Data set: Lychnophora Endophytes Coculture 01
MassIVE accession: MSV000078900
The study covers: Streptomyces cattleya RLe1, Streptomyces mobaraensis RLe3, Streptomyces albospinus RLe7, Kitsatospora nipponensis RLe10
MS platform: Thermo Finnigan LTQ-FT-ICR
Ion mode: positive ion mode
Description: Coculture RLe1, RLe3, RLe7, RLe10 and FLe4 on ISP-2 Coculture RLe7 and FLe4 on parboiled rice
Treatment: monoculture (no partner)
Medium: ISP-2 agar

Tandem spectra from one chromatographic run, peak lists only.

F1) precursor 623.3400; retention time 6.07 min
peak_mz	Rel. Int.
223.2193	45
323.2260	195
329.2662	47
406.2519	99
423.2780	454
424.2804	100
441.3718	57
506.3397	90
521.4056	47
523.2870	999
524.3098	279
525.3226	75
540.2871	125
603.2042	71
604.3371	63
605.3374	79
606.3598	500
607.3938	163

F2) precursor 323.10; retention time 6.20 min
peak_mz	Rel. Int.
132.1022	45
262.3017	88
277.1043	999
278.1429	108
303.2044	79
304.2552	75
305.2870	96
306.2477	155
312.0891	285
312.8742	75

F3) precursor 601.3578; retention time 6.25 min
peak_mz	Rel. Int.
201.1426	75
301.1473	52
319.3085	43
385.2804	256
401.2577	999
402.2699	181
403.2693	50
419.2688	223
501.2840	83
503.3895	210
583.3966	59
584.3680	53

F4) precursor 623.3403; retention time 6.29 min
peak_mz	Rel. Int.
323.1950	197
329.2769	53
406.2742	108
423.2738	421
424.2979	107
441.2995	69
506.3662	81
521.3928	42
523.3049	999
524.3561	265
525.3218	75
540.3547	124
603.3099	54
604.4235	67
605.5596	126
606.3832	480
607.3542	162

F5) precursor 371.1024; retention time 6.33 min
peak_mz	Rel. Int.
239.1783	180
324.3979	107
351.1879	57
352.2472	43
355.0566	999
356.0715	163

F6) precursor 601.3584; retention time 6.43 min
peak_mz	Rel. Int.
201.1722	75
301.2318	59
319.3106	45
385.2529	237
401.2725	999
402.2640	180
403.3376	54
419.2986	256
501.2932	84
503.4076	211
504.4806	42
583.4045	60
584.3857	44

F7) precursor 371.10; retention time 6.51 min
peak_mz	Rel. Int.
239.2287	176
259.0145	48
324.3924	98
325.3275	41
340.8385	42
351.2107	57
352.3066	47
355.0686	999
356.0866	153

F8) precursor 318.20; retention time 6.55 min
peak_mz	Rel. Int.
84.0656	157
166.1933	77
185.2099	99
200.1147	999
201.1111	517
202.1450	60
220.1136	92
239.0769	69
256.9570	86
270.0524	814
284.2322	142
290.1808	60
291.1317	91
298.2545	213
299.1963	244
300.1539	285
301.1242	235
302.2939	69

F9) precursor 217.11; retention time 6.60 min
peak_mz	Rel. Int.
69.0486	50
116.0264	347
127.0679	279
129.1527	267
130.1021	53
147.0826	89
155.1676	55
171.1671	60
173.0085	170
185.0970	52
186.9138	61
189.0254	53
190.8119	502
197.0379	129
198.2431	160
199.0629	999
200.1335	429
201.0834	265

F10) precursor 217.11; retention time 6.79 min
peak_mz	Rel. Int.
69.0686	52
72.0789	81
97.0409	50
111.0821	48
116.0491	285
127.0281	259
129.1361	161
147.1341	69
155.1831	59
171.1647	72
173.0060	161
185.1568	64
187.1110	58
190.9377	489
197.0743	92
199.0912	999
200.1613	499
201.0842	320

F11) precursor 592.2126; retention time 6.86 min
peak_mz	Rel. Int.
137.1575	85
162.0515	188
355.1711	42
430.2056	59
456.1732	999
457.2041	159

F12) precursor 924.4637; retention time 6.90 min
peak_mz	Rel. Int.
862.4688	50
888.4890	55
906.4458	999
907.4717	416
908.4648	132
